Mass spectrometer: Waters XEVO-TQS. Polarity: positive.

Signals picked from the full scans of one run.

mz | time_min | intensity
694.564 | 0.19 | 3.2e7
612.313 | 0.19 | 3.1e7
737.193 | 0.27 | 3.0e7
409.461 | 0.29 | 3.0e7
240.138 | 0.36 | 2.7e7
833.842 | 0.46 | 2.6e7
833.138 | 0.46 | 2.5e7
737.193 | 0.50 | 2.7e7
535.757 | 0.51 | 2.8e7
535.693 | 0.51 | 2.7e7
536.077 | 0.53 | 2.8e7
831.474 | 0.55 | 2.6e7
408.693 | 0.59 | 3.5e7
715.622 | 0.59 | 2.6e7
359.594 | 0.61 | 3.8e7
694.564 | 0.61 | 3.2e7
833.522 | 0.70 | 2.9e7
736.617 | 0.74 | 2.8e7
734.312 | 0.76 | 3.5e7
715.622 | 0.80 | 2.8e7
535.757 | 0.82 | 2.8e7
536.013 | 0.86 | 3.3e7
409.461 | 0.88 | 3.2e7
612.313 | 0.89 | 3.0e7
715.494 | 0.95 | 3.0e7
737.193 | 0.95 | 3.0e7
833.074 | 0.99 | 3.1e7
831.538 | 0.99 | 2.9e7
326.433 | 1.01 | 2.8e7
536.077 | 1.03 | 2.8e7
408.693 | 1.05 | 3.3e7
694.564 | 1.09 | 2.9e7
240.202 | 1.09 | 2.6e7
536.013 | 1.10 | 2.8e7
536.141 | 1.12 | 3.1e7
612.313 | 1.16 | 2.8e7
757.419 | 1.18 | 3.1e7
408.693 | 1.18 | 2.9e7
736.617 | 1.18 | 2.9e7
694.628 | 1.18 | 2.6e7
535.949 | 1.20 | 2.7e7
686.435 | 1.20 | 2.6e7
715.878 | 1.20 | 2.6e7
327.330 | 1.28 | 3.0e7
240.394 | 1.29 | 2.6e7
240.266 | 1.29 | 2.5e7
334.692 | 1.31 | 2.7e7
686.435 | 1.35 | 2.9e7
831.602 | 1.35 | 2.7e7
612.249 | 1.37 | 3.3e7
832.178 | 1.37 | 3.1e7
686.371 | 1.37 | 3.0e7
757.419 | 1.37 | 2.8e7
832.306 | 1.37 | 2.7e7
536.013 | 1.39 | 3.2e7
832.114 | 1.39 | 3.2e7
832.242 | 1.39 | 3.1e7
832.754 | 1.39 | 3.1e7
832.562 | 1.39 | 3.0e7
832.498 | 1.39 | 2.9e7
833.074 | 1.39 | 2.9e7
832.370 | 1.39 | 2.8e7
832.434 | 1.39 | 2.8e7
612.313 | 1.39 | 2.7e7
833.010 | 1.39 | 2.7e7
715.366 | 1.41 | 3.7e7
715.430 | 1.41 | 3.3e7
760.171 | 1.41 | 3.0e7
535.949 | 1.41 | 3.0e7
760.235 | 1.41 | 2.7e7
535.885 | 1.41 | 2.7e7
832.882 | 1.41 | 2.7e7
832.626 | 1.41 | 2.6e7
712.486 | 1.43 | 2.9e7
832.946 | 1.43 | 2.8e7
760.299 | 1.43 | 2.8e7
536.077 | 1.43 | 2.7e7
485.764 | 1.54 | 6.2e7
459.775 | 1.54 | 4.9e7
487.685 | 1.54 | 4.4e7
515.850 | 1.54 | 3.7e7
513.737 | 1.54 | 3.5e7
487.749 | 1.54 | 3.3e7
359.594 | 1.58 | 4.8e7
388.144 | 1.58 | 3.8e7
388.400 | 1.58 | 3.5e7
388.272 | 1.58 | 3.5e7
326.433 | 1.58 | 3.5e7
388.208 | 1.58 | 3.4e7
388.464 | 1.58 | 3.3e7
388.016 | 1.58 | 3.1e7
387.888 | 1.58 | 3.1e7
387.952 | 1.58 | 3.0e7
326.369 | 1.58 | 2.7e7
362.666 | 1.60 | 5.0e7
334.692 | 1.60 | 4.4e7
240.330 | 1.60 | 4.4e7
240.394 | 1.60 | 4.3e7
240.010 | 1.60 | 4.3e7
240.266 | 1.60 | 4.1e7
240.074 | 1.60 | 4.1e7
239.882 | 1.60 | 4.0e7
239.946 | 1.60 | 3.8e7
240.202 | 1.60 | 3.8e7
240.458 | 1.60 | 3.8e7
388.336 | 1.60 | 3.8e7
240.138 | 1.60 | 3.7e7
239.818 | 1.60 | 3.6e7
388.080 | 1.60 | 3.5e7
240.522 | 1.60 | 3.3e7
362.730 | 1.60 | 3.2e7
239.754 | 1.60 | 2.8e7
331.555 | 1.62 | 2.9e7
334.756 | 1.62 | 2.8e7
305.692 | 1.62 | 2.8e7
686.435 | 1.73 | 3.3e7
832.306 | 1.73 | 3.2e7
327.330 | 1.75 | 3.4e7
712.550 | 1.75 | 2.9e7
760.299 | 1.75 | 2.9e7
694.756 | 1.75 | 2.9e7
683.362 | 1.75 | 2.8e7
833.586 | 1.75 | 2.6e7
686.627 | 1.75 | 2.3e7
686.947 | 1.75 | 2.3e7
695.012 | 1.75 | 2.2e7
833.010 | 1.77 | 3.4e7
832.818 | 1.77 | 3.2e7
832.946 | 1.77 | 3.2e7
833.074 | 1.77 | 3.2e7
833.714 | 1.77 | 3.1e7
833.842 | 1.77 | 2.8e7
832.754 | 1.79 | 3.6e7
831.602 | 1.79 | 3.3e7
833.970 | 1.79 | 3.0e7
535.693 | 1.79 | 3.0e7
833.458 | 1.79 | 2.9e7
694.628 | 1.79 | 2.9e7
760.363 | 1.79 | 2.7e7
833.330 | 1.79 | 2.7e7
535.629 | 1.79 | 2.5e7
737.385 | 1.81 | 3.6e7
694.564 | 1.81 | 3.3e7
694.692 | 1.81 | 2.9e7
833.778 | 1.81 | 2.8e7
833.650 | 1.81 | 2.8e7
834.034 | 1.81 | 2.8e7
833.394 | 1.81 | 2.8e7
686.691 | 1.81 | 2.5e7
686.563 | 1.81 | 2.4e7
695.076 | 1.81 | 2.3e7
736.553 | 1.83 | 4.7e7
736.617 | 1.83 | 4.5e7
737.193 | 1.83 | 4.3e7
737.257 | 1.83 | 4.2e7
736.488 | 1.83 | 3.9e7
737.449 | 1.83 | 3.8e7
737.961 | 1.83 | 3.7e7
737.705 | 1.83 | 3.6e7
737.577 | 1.83 | 3.5e7
737.641 | 1.83 | 3.5e7
737.769 | 1.83 | 3.4e7
738.089 | 1.83 | 3.2e7
737.513 | 1.83 | 3.2e7
738.153 | 1.83 | 3.2e7
760.235 | 1.83 | 3.1e7
612.313 | 1.83 | 3.0e7
833.522 | 1.83 | 2.8e7
834.098 | 1.83 | 2.6e7
736.873 | 1.85 | 5.2e7
737.129 | 1.85 | 5.2e7
737.321 | 1.85 | 3.8e7
737.897 | 1.85 | 3.6e7
737.833 | 1.85 | 3.4e7
712.486 | 1.85 | 3.4e7
738.025 | 1.85 | 3.3e7
757.419 | 1.85 | 3.2e7
832.370 | 1.85 | 3.1e7
833.906 | 1.85 | 3.0e7
536.077 | 1.87 | 3.0e7
612.377 | 1.87 | 2.7e7
833.202 | 1.88 | 2.9e7
833.266 | 1.88 | 2.7e7
714.470 | 1.90 | 4.5e7
715.430 | 1.90 | 3.5e7
832.242 | 1.90 | 3.2e7
715.494 | 1.90 | 3.0e7
535.821 | 1.90 | 2.9e7
833.138 | 1.90 | 2.9e7
536.205 | 1.90 | 2.7e7
487.685 | 1.92 | 3.3e7
513.737 | 1.92 | 3.2e7
515.850 | 1.92 | 3.1e7
715.878 | 1.92 | 2.9e7
485.764 | 1.94 | 4.0e7
459.711 | 1.96 | 4.2e7
535.757 | 1.96 | 2.8e7
715.174 | 1.98 | 4.9e7
832.562 | 1.98 | 3.2e7
833.650 | 1.98 | 2.6e7
